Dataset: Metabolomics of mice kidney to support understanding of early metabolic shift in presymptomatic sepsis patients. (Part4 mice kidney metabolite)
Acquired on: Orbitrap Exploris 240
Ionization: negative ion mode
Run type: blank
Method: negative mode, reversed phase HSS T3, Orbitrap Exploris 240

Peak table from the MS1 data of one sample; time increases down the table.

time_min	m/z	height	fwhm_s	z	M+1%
8.40	238.858	3.5e4	27	-	-
8.40	690.751	3.3e4	7	-	-
8.40	147.942	3.0e4	17	-	-
8.40	790.697	2.6e4	13	-	-
8.41	219.951	1.0e5	18	-	-
8.41	88.933	6.3e4	34	-	-
8.41	660.824	5.1e4	42	-	-
8.41	517.779	3.1e4	4	-	-
8.42	146.931	8.0e4	29	-	-
8.42	226.900	7.3e4	47	-	-
8.42	176.909	6.6e4	35	-	-
8.42	260.917	4.6e4	46	-	-
8.42	793.690	3.8e4	6	-	-
8.42	573.788	3.5e4	23	-	-
8.42	191.946	3.3e4	30	-	-
8.42	451.808	2.8e4	5	-	-
8.42	89.941	2.7e4	9	-	-
8.43	198.932	5.8e4	41	-	-
8.43	485.069	5.8e4	3	-	-
8.43	414.851	4.0e4	14	-	-
8.43	126.874	3.9e4	46	-	-
8.43	522.776	2.9e4	7	-	-
8.43	778.711	2.8e4	5	-	-
8.43	173.876	2.6e4	9	-	-
8.44	151.884	6.0e4	34	-	-
8.44	524.775	4.4e4	38	-	-
8.44	204.897	3.1e4	15	-	-
8.44	539.824	3.1e4	3	-	-
8.44	319.890	2.7e4	13	-	-
8.44	591.762	2.6e4	9	-	-
8.45	534.805	1.3e5	53	-	-
8.45	173.910	5.9e4	52	-	-
8.45	670.779	5.8e4	36	-	-
8.45	688.752	5.5e4	42	-	-
8.45	251.938	4.0e4	7	-	-
8.45	131.935	3.8e4	9	-	-
8.45	172.894	3.8e4	5	-	-
8.45	324.908	3.2e4	7	-	-
8.45	374.132	3.0e4	5	-	-
8.45	318.872	2.7e4	13	-	-
8.45	166.994	2.5e4	5	-	-
8.46	456.861	1.3e5	65	-	-
8.46	185.845	1.0e5	62	-	-
8.46	299.234	9.0e4	3	-	-
8.46	466.816	6.5e4	49	-	-
8.46	666.841	2.9e4	5	-	-
8.47	276.874	5.0e4	39	-	-
8.47	754.739	4.2e4	24	-	-
8.47	402.867	3.8e4	63	-	-
8.47	489.826	3.0e4	7	-	-
8.47	678.796	2.7e4	12	-	-
8.47	130.984	2.7e4	9	-	-
8.48	436.132	4.8e4	47	-	-
8.48	182.902	3.3e4	22	-	-
8.48	128.871	3.3e4	9	-	-
8.48	202.929	3.3e4	7	-	-
8.50	350.125	1.3e5	3	-	-
8.50	401.123	9.6e4	3	-	-
8.50	533.774	7.5e4	83	-	-
8.50	724.702	6.4e4	52	-	-
8.50	387.286	6.0e4	3	-	-
8.50	479.066	5.0e4	3	-	-
8.50	132.923	4.5e4	11	-	-
8.50	507.876	4.1e4	48	-	-
8.50	302.874	3.3e4	16	-	-
8.50	233.890	3.0e4	20	-	-
8.50	630.764	2.9e4	8	-	-
8.50	235.918	2.8e4	9	-	-
8.50	667.704	2.8e4	4	-	-
8.50	500.785	2.7e4	9	-	-
8.50	550.799	2.5e4	11	-	-
8.51	240.872	1.2e5	48	-	-
8.51	93.909	4.9e4	47	-	-
8.51	216.870	4.4e4	24	-	-
8.51	162.893	4.0e4	47	-	-
8.51	266.896	3.7e4	36	-	-
8.51	175.910	3.4e4	20	-	-
8.51	426.103	3.0e4	9	-	-
8.51	343.893	2.9e4	8	-	-
8.52	209.834	1.3e5	47	-	-
8.52	161.850	1.3e5	47	-	-
8.52	223.901	1.1e5	21	-	-
8.52	193.857	6.9e4	42	-	-
8.52	235.858	6.5e4	57	-	-
8.52	165.844	6.2e4	32	-	-
8.52	271.874	4.9e4	44	-	-
8.52	284.878	4.9e4	27	-	-
8.52	225.799	4.4e4	10	-	-
8.52	235.827	4.2e4	8	-	-
8.52	673.742	4.0e4	34	-	-
8.52	197.808	3.4e4	30	-	-
8.52	75.009	2.9e4	14	-	-
8.52	251.852	2.7e4	3	-	-
8.52	215.934	2.7e4	8	-	-
8.52	766.695	2.7e4	5	-	-
8.52	120.908	2.6e4	5	-	-
8.53	216.864	1.1e5	42	-	-
8.53	123.878	1.0e5	48	-	-
8.53	295.881	4.7e4	32	-	-
8.53	135.895	3.3e4	5	-	-
8.53	210.916	2.8e4	8	-	-
8.53	147.935	2.7e4	11	-	-
8.53	211.925	2.5e4	9	-	-
8.54	604.792	3.7e4	24	-	-
8.54	305.860	3.6e4	53	-	-
8.54	365.885	3.3e4	14	-	-
8.54	617.768	3.2e4	10	-	-
8.54	134.047	3.1e4	11	-	-
8.54	417.848	3.1e4	13	-	-
8.55	433.128	6.2e4	7	-	-
8.55	382.131	5.1e4	7	-	-
8.55	349.903	4.4e4	111	-	-
8.55	511.071	4.2e4	3	-	-
8.55	199.887	3.4e4	20	-	-
8.55	155.897	3.1e4	14	-	-
8.55	541.824	2.9e4	7	-	-
8.56	121.923	4.4e4	46	-	-
8.56	186.853	4.1e4	36	-	-
8.56	308.864	3.9e4	12	-	-
8.57	443.083	5.2e4	7	-	-
8.57	523.774	5.0e4	44	-	-
8.57	455.787	2.9e4	7	-	-
8.57	186.114	2.5e4	6	-	-
8.58	589.761	6.3e4	63	-	-
8.58	269.877	6.1e4	42	-	-
8.58	171.879	4.7e4	46	-	-
8.58	191.932	4.4e4	53	-	-
8.58	206.855	3.3e4	18	-	-
8.58	147.939	3.1e4	16	-	-
8.58	270.971	3.0e4	18	-	-
8.58	517.779	2.8e4	16	-	-
8.58	348.839	2.8e4	20	-	-
8.58	305.870	2.6e4	3	-	-
8.60	302.912	5.7e4	47	-	-
8.60	309.153	4.8e4	9	-	-
8.60	143.932	4.6e4	55	-	-
8.60	146.884	4.0e4	31	-	-
8.60	324.846	3.8e4	5	-	-
8.60	257.920	3.3e4	11	-	-
8.60	187.873	3.2e4	9	-	-
8.60	319.890	3.0e4	5	-	-
8.60	327.906	2.7e4	21	-	-
8.60	214.880	2.5e4	7	-	-
8.61	219.951	8.5e4	15	-	-
8.61	233.155	6.0e4	5	-	-
8.61	170.910	4.9e4	34	-	-
8.61	212.921	4.6e4	15	-	-
8.61	556.720	3.7e4	39	-	-
8.61	221.842	3.5e4	23	-	-
8.61	520.910	3.4e4	6	-	-
8.61	793.690	3.4e4	16	-	-
8.61	159.009	2.9e4	7	-	-
8.62	122.894	9.8e4	47	-	-
8.62	220.896	7.9e4	60	-	-
8.62	275.906	6.6e4	14	-	-
8.62	285.853	4.3e4	28	-	-
8.62	305.861	4.2e4	11	-	-
8.62	157.863	3.4e4	20	-	-
8.62	330.827	3.2e4	6	-	-
8.62	128.871	3.2e4	13	-	-
8.62	160.893	2.7e4	4	-	-
8.62	414.851	2.7e4	9	-	-
8.63	114.918	1.0e5	48	-	-
8.63	247.902	1.0e5	48	-	-
8.63	237.873	6.7e4	44	-	-
8.63	219.845	6.2e4	57	-	-
8.63	207.976	5.8e4	49	-	-
8.63	174.908	5.7e4	40	-	-
8.63	294.880	4.7e4	28	-	-
8.63	690.750	4.1e4	9	-	-
8.63	256.867	3.6e4	30	-	-
8.63	172.909	3.2e4	22	-	-
8.63	152.978	3.2e4	5	-	-
8.63	75.009	3.1e4	17	-	-
8.63	260.902	3.0e4	20	-	-
8.63	778.711	2.9e4	7	-	-
8.63	403.850	2.6e4	7	-	-
8.64	199.900	4.8e4	42	-	-
8.64	505.801	4.7e4	49	-	-
8.64	390.872	3.9e4	11	-	-
8.64	288.936	3.6e4	9	-	-
8.64	669.750	3.5e4	14	-	-
8.64	611.717	3.5e4	11	-	-
8.64	464.880	3.4e4	5	-	-
8.64	130.984	2.8e4	4	-	-
8.65	213.873	8.5e4	47	-	-
8.65	508.875	5.0e4	36	-	-
8.65	489.825	3.7e4	10	-	-
8.65	318.798	3.0e4	9	-	-
8.66	458.862	4.5e4	59	-	-
8.66	161.894	4.4e4	46	-	-
8.66	251.938	3.7e4	15	-	-
8.66	464.803	2.6e4	7	-	-
8.67	511.828	7.0e4	14	-	-
8.67	576.862	4.6e4	18	-	-
8.67	524.775	4.1e4	11	-	-
8.67	654.805	3.0e4	13	-	-
8.67	187.889	2.9e4	7	-	-
8.67	678.796	2.6e4	5	-	-
8.68	458.161	1.0e5	3	-	-
8.68	754.740	4.3e4	3	-	-
8.68	309.857	4.2e4	49	-	-
8.68	747.692	4.1e4	69	-	-
8.68	289.895	3.9e4	38	-	-
8.68	306.908	3.1e4	22	-	-
8.68	624.707	3.0e4	9	-	-
8.68	666.841	2.9e4	7	-	-
8.69	212.911	1.3e5	13	-	-
8.69	121.905	1.1e5	6	-	-
8.69	448.132	7.6e4	3	-	-
8.69	397.138	6.6e4	57	-	-
8.69	120.908	4.9e4	11	-	-
8.69	222.841	4.1e4	18	-	-
8.69	266.919	2.7e4	5	-	-
8.70	131.952	1.3e5	29	-	-
8.70	83.931	1.2e5	3	-	-
8.70	127.942	1.1e5	3	-	-
8.70	158.939	1.1e5	3	-	-
8.70	147.947	9.3e4	3	-	-
8.70	199.851	8.7e4	2	-	-
8.70	86.947	8.4e4	4	-	-
8.70	142.929	8.2e4	4	-	-
8.70	209.923	7.8e4	7	-	-
8.70	184.856	7.0e4	47	-	-
8.70	202.929	6.7e4	5	-	-
8.70	103.920	6.0e4	45	-	-
8.70	259.872	5.9e4	6	-	-
8.70	205.883	5.4e4	42	-	-
8.70	283.856	5.2e4	44	-	-
8.70	165.933	4.6e4	55	-	-
8.70	342.825	4.1e4	11	-	-
8.70	527.808	3.7e4	6	-	-
8.70	365.884	3.5e4	11	-	-
8.70	519.778	3.1e4	11	-	-
8.70	369.877	2.6e4	8	-	-
8.72	281.902	8.0e4	38	-	-
8.72	518.830	2.9e4	9	-	-
8.72	538.802	2.9e4	13	-	-
8.72	497.813	2.6e4	9	-	-
8.72	483.791	2.6e4	5	-	-
8.73	212.882	4.2e4	50	-	-
8.73	295.882	3.9e4	6	-	-
8.73	231.871	3.6e4	30	-	-
8.73	302.874	3.1e4	5	-	-
8.73	367.877	2.6e4	4	-	-
8.74	593.795	5.4e4	41	-	-
8.75	310.931	1.0e5	81	-	-
8.75	327.831	4.1e4	14	-	-
8.75	342.854	3.7e4	13	-	-
8.75	557.870	2.6e4	5	-	-
8.76	242.887	8.2e4	47	-	-
8.76	228.908	8.0e4	42	-	-
8.76	425.170	4.1e4	5	-	-
8.77	515.823	1.1e5	4	-	-
8.77	498.784	1.0e5	2	-	-
8.77	406.862	5.1e4	29	-	-
8.77	134.047	3.3e4	6	-	-
8.78	101.981	6.4e4	13	-	-
8.78	84.991	5.0e4	18	-	-
8.78	278.890	4.8e4	21	-	-
8.79	793.136	8.2e4	5	-	-
8.79	570.210	8.1e4	5	-	-
8.79	755.180	7.6e4	4	-	-
8.79	229.937	7.6e4	7	-	-
8.79	185.947	7.5e4	15	-	-
8.79	509.236	7.4e4	3	-	-
8.79	695.137	6.5e4	4	-	-
8.79	649.132	6.2e4	4	-	-
8.79	936.514	6.0e4	3	-	-
8.79	544.204	5.8e4	5	-	-
8.79	537.251	5.4e4	5	-	-
8.79	152.978	4.7e4	7	-	-
8.79	346.863	4.3e4	90	-	-
8.79	101.952	4.2e4	4	-	-
8.79	186.114	4.0e4	10	-	-
8.79	147.942	3.2e4	39	-	-
8.80	574.144	1.2e5	3	-	-
8.80	598.239	1.2e5	3	-	-
8.80	703.166	1.2e5	3	-	-
8.80	136.863	1.2e5	5	-	-
8.80	469.264	1.1e5	5	1	47
8.80	709.466	9.9e4	3	-	-
8.80	102.933	9.7e4	9	-	-
8.80	677.238	9.4e4	5	-	-
8.80	203.087	9.1e4	5	-	-
8.80	530.205	9.0e4	3	-	-
8.80	553.211	8.7e4	3	-	-
8.80	569.306	8.5e4	3	-	-
8.80	572.147	8.3e4	3	-	-
8.80	669.161	7.8e4	3	-	-
8.80	687.193	7.7e4	4	-	-
8.80	557.198	7.6e4	4	-	-
8.80	705.167	7.4e4	3	-	-
8.80	611.155	7.3e4	3	-	-
8.80	455.312	6.7e4	3	-	-
8.80	442.166	6.6e4	3	-	-
8.80	131.944	6.5e4	7	-	-
8.80	574.224	6.5e4	3	-	-
8.80	633.226	6.1e4	4	-	-
8.80	203.074	5.5e4	7	-	-
8.80	656.161	5.4e4	3	-	-
8.80	189.940	5.0e4	9	-	-
8.80	340.203	4.9e4	3	-	-
8.80	641.191	4.3e4	3	-	-
8.80	388.890	3.7e4	7	-	-
8.80	186.934	3.6e4	9	-	-
8.80	353.200	3.6e4	4	-	-
8.80	355.158	3.5e4	6	-	-
8.80	239.068	3.0e4	5	-	-
8.81	265.148	1.3e5	5	-	-
8.81	761.197	1.2e5	5	-	-
8.81	715.200	1.1e5	3	-	-
8.81	647.132	9.7e4	3	-	-
8.81	217.952	8.8e4	5	-	-
8.81	300.920	7.9e4	7	-	-
8.81	745.225	7.3e4	4	-	-
8.81	763.200	6.5e4	4	-	-
8.81	293.178	5.5e4	4	-	-
8.81	187.097	5.4e4	7	-	-
8.81	380.922	4.9e4	20	-	-
8.81	187.936	4.7e4	7	-	-
8.81	248.922	4.5e4	7	-	-
8.81	321.872	3.8e4	11	-	-
8.81	417.849	3.1e4	5	-	-
8.83	455.188	1.3e5	4	-	-
8.83	692.204	1.2e5	5	-	-
8.83	390.906	1.1e5	7	-	-
8.83	393.250	9.7e4	3	-	-
8.83	683.256	9.0e4	5	-	-
8.83	92.920	7.3e4	7	-	-
8.83	614.187	6.8e4	5	-	-
8.83	349.867	6.4e4	8	-	-
8.83	104.929	5.2e4	89	-	-
8.83	764.132	4.3e4	4	-	-
8.83	141.936	4.3e4	23	-	-
8.83	214.926	3.7e4	7	-	-
8.83	600.236	3.1e4	5	-	-
8.84	394.152	1.2e5	3	-	-
8.84	377.162	1.1e5	3	-	-
8.84	175.942	5.0e4	12	-	-
8.84	573.218	5.0e4	5	-	-
8.84	323.168	3.4e4	4	-	-
8.85	436.132	1.3e5	3	-	-
8.85	344.864	2.5e4	5	-	-
8.86	257.919	3.9e4	5	-	-
8.86	463.889	3.0e4	5	-	-
8.86	162.934	2.8e4	3	-	-
8.87	197.924	5.0e4	3	-	-
8.87	235.827	4.8e4	11	-	-
8.87	224.909	3.4e4	3	-	-
8.87	227.901	3.2e4	5	-	-
8.87	342.854	3.1e4	4	-	-
8.88	497.849	5.7e4	62	-	-
8.88	204.018	3.7e4	11	-	-
8.88	624.707	3.6e4	30	-	-
8.88	330.827	2.9e4	3	-	-
8.89	316.801	5.0e4	32	-	-
8.89	309.857	4.2e4	30	-	-
8.89	624.755	3.7e4	30	-	-
8.89	426.829	3.3e4	12	-	-
8.89	305.860	2.7e4	7	-	-
8.89	340.203	2.7e4	14	-	-
8.90	216.870	4.4e4	9	-	-
8.90	622.707	3.7e4	5	-	-
8.90	274.960	3.1e4	3	-	-
8.90	525.771	2.9e4	7	-	-
8.90	330.899	2.9e4	7	-	-
8.90	128.871	2.5e4	5	-	-
8.91	451.808	4.6e4	17	-	-
8.91	478.777	4.0e4	47	-	-
8.91	480.811	3.3e4	6	-	-
8.91	102.957	3.1e4	6	-	-
8.91	288.937	2.7e4	9	-	-
8.92	223.900	9.5e4	9	-	-
8.92	312.836	6.8e4	13	-	-
8.92	197.902	4.6e4	27	-	-
8.92	115.903	3.3e4	11	-	-
8.92	355.849	3.0e4	8	-	-
8.94	525.087	8.3e4	6	-	-
8.94	396.146	8.1e4	7	-	-
8.94	544.998	6.1e4	3	-	-
8.94	175.910	3.6e4	22	-	-
8.95	447.144	9.9e4	7	1	28
8.95	457.099	9.8e4	5	-	-
8.95	593.074	6.8e4	7	-	-
8.95	515.131	5.9e4	10	-	-
8.95	325.833	5.0e4	83	-	-
8.95	285.853	4.1e4	10	-	-
8.95	507.876	4.0e4	12	-	-
8.95	325.906	3.7e4	17	-	-
8.95	210.867	3.7e4	14	-	-
8.95	573.789	3.5e4	11	-	-
8.95	221.842	3.1e4	6	-	-
8.96	661.062	7.5e4	6	-	-
8.96	190.888	4.8e4	61	-	-
8.96	256.867	3.8e4	16	-	-
8.96	318.799	3.0e4	5	-	-
8.96	159.887	3.0e4	4	-	-
8.96	172.909	2.8e4	16	-	-
8.97	223.902	1.1e5	20	-	-
